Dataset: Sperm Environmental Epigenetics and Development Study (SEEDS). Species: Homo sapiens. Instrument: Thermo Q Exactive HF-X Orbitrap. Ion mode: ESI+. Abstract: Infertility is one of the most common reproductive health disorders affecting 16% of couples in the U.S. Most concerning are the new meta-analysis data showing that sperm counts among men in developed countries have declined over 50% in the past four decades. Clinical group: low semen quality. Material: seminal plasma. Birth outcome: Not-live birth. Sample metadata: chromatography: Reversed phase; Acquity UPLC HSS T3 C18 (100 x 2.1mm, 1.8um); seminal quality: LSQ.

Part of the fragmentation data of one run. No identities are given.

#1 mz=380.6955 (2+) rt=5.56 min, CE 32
++++, above 60% of base peak	72.0809, 110.0715
+++, 25-60%	201.1235, 532.2734
++, 5-25%	55.0545, 69.0701, 70.0654, 84.0443, 84.0809, 86.0966, 88.0394, 102.0550, 112.0869, 115.0868, 130.0665, 164.1189, 183.1134, 209.1399, 229.1186, 237.1344, 239.1508, 334.1511, 352.1615, 376.1863, 533.2708, 661.3149
+, below 5%	83.0605, 111.0748, 129.1020, 138.0670, 159.0921, 241.1306, 304.1001, 375.9357, 416.1756, 433.2013

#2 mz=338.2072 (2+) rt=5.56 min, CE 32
++++, above 60% of base peak	72.0811, 84.0445, 110.0716
+++, 25-60%	88.0394, 100.0754, 102.0553, 156.0763, 226.5958, 261.6199, 293.8021, 303.1328, 304.1386, 325.1519, 329.1982, 347.1628, 520.3461
++, 5-25%	70.0650, 87.0552, 130.0495, 275.6189, 279.4699, 288.8008, 290.1442, 295.1352, 303.4682, 311.1526, 318.1400, 329.7007, 331.8148, 332.1465, 347.6636, 368.1752, 377.1792, 381.1454, 441.6989, 492.3352

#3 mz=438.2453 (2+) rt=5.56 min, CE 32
++++, above 60% of base peak	110.0714
+++, 25-60%	72.0810, 88.0394, 105.0661, 129.1023, 133.0608
++, 5-25%	70.0290, 84.0446, 84.0806, 86.0963, 90.0551, 102.0554, 167.0930, 181.0609, 195.0867, 216.0979, 221.1030, 249.0985, 387.8561, 393.8651, 394.1985, 406.1954, 412.1982, 420.5274, 426.1964, 426.5325, 431.8731, 432.2086, 470.2534, 516.7671, 525.7660, 526.2609, 534.7722, 608.3481, 660.3821, 687.3649

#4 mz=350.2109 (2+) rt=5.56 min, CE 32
++++, above 60% of base peak	70.0652, 130.0500, 147.0767, 239.1501, 256.1766
+++, 25-60%	72.0808, 84.0444, 369.2613, 553.3445
++, 5-25%	86.0964, 101.0709, 102.0551, 115.0865, 157.0998, 185.1038, 197.1289, 219.6633, 225.1717, 233.6617, 234.1086, 240.1524, 254.1737, 257.1817, 268.1714, 276.6847, 277.1781, 331.1598, 332.6934, 333.1922, 341.2765, 350.2105, 370.2628, 525.3520, 535.3361, 554.3447
+, below 5%	536.3363

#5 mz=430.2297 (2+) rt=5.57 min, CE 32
++++, above 60% of base peak	72.0809, 171.1492
+++, 25-60%	110.0714, 661.3154
++, 5-25%	70.0652, 84.0445, 136.0762, 183.1129, 199.1443, 201.1232, 416.1794, 430.2271, 532.2736, 662.3198, 760.3802
+, below 5%	84.0808, 86.0964, 102.0551, 111.0743, 112.0869, 115.0864, 129.1027, 165.0545, 171.1829, 172.1532, 211.1073, 229.1184, 239.1504, 241.1300, 259.0918, 350.1797, 385.2204, 403.2278, 433.2028, 533.2691, 643.2997

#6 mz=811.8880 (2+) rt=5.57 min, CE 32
++++, above 60% of base peak	811.8829
+++, 25-60%	209.1398
++, 5-25%	164.1183, 237.1348, 253.0930, 334.1509, 352.1611, 677.3743, 803.3834, 929.4628, 1386.6215
+, below 5%	129.1024, 138.0670, 192.1127, 201.1227, 210.1417, 238.1375, 268.1745, 368.1187, 465.2503, 678.3675, 693.8237, 694.3163, 695.3193, 743.3699, 759.3721, 759.8564, 792.4027, 802.8900, 803.8827, 930.4592, 946.4110, 1158.5310, 1271.6193, 1272.5975, 1387.6163

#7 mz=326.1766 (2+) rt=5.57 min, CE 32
++++, above 60% of base peak	110.0714, 187.1079
+++, 25-60%	70.0652, 84.0445
++, 5-25%	56.0499, 74.0600, 86.0968, 100.0758, 132.0811, 143.0814, 171.0768, 215.1030, 234.1238, 251.1510, 280.1186, 320.1742, 324.1659, 326.1810, 338.1801, 524.2802
+, below 5%	60.0449, 84.0812, 111.0745, 166.0618, 178.0864, 188.1121, 197.0926, 223.1572, 235.1237, 262.6461, 275.6515, 290.6570, 295.1606, 304.1623, 306.1571, 437.2509

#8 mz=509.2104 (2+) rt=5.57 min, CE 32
++++, above 60% of base peak	444.7135, 491.2000
+++, 25-60%	72.0807, 87.0552, 110.0715, 186.1241, 482.1953, 491.7025, 500.2178, 500.7179, 677.3588
++, 5-25%	84.0444, 84.0806, 86.0968, 127.0873, 129.1029, 141.1024, 168.1129, 197.1276, 214.1207, 281.0743, 371.1870, 380.1940, 435.7020, 436.2119, 445.2083, 464.2142, 473.1907, 482.6952, 490.2242, 490.7074, 499.2318, 499.7259, 501.2169, 719.3876, 995.4749

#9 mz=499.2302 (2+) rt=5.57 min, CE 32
++++, above 60% of base peak	186.1241, 434.2216
+++, 25-60%	72.0809, 214.1184, 434.7244, 490.2269, 974.5005
++, 5-25%	70.0649, 84.0443, 86.0962, 87.0557, 102.0549, 110.0718, 112.0880, 124.6764, 127.0866, 129.1022, 141.1028, 152.0699, 169.0985, 187.1267, 201.1227, 215.1246, 229.1183, 302.7726, 369.1967, 369.7015, 411.2212, 425.2160, 425.7165, 433.7203, 464.2189, 489.7399, 490.7288, 766.3293, 845.4481

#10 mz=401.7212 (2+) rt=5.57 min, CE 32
++++, above 60% of base peak	110.0714, 401.7207
+++, 25-60%	167.0928, 195.0878, 373.2105, 608.3546
++, 5-25%	70.0651, 84.0443, 84.0809, 86.0968, 88.0393, 102.0547, 122.0715, 140.0707, 150.0668, 178.0612, 209.1391, 254.1688, 285.6856, 299.6846, 328.1919, 350.2373, 364.2047, 373.7086, 375.1982, 379.7104, 380.2114, 384.2027, 384.7058, 392.7139, 393.2170, 433.3050, 434.3036, 479.3115, 609.3539
+, below 5%	323.1677

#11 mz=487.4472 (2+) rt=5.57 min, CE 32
++++, above 60% of base peak	186.1239
+++, 25-60%	72.0807, 214.1189, 760.3845
++, 5-25%	87.0545, 88.0396, 127.0865, 141.1017, 169.0974, 201.1234, 229.1198, 239.1485, 241.1309, 532.2740, 661.3185, 761.3807
+, below 5%	70.0656, 80.0669, 187.1277, 259.0956, 302.7758, 433.2016, 533.2869

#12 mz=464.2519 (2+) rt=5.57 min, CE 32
++++, above 60% of base peak	110.0715
++, 5-25%	70.0654, 72.0808, 84.0444, 84.0807, 86.0964, 88.0395, 101.0710, 102.0546, 112.0871, 115.0869, 129.1019, 164.1187, 201.1241, 209.1403, 237.1348, 440.2426, 440.5728
+, below 5%	83.0604, 111.0740, 130.0485, 130.0673, 147.0768, 156.0766, 175.1194, 253.0936, 304.1029, 334.1516, 350.1092, 352.1639, 419.8600, 458.2194, 462.2440, 532.2925, 577.2689, 626.7794
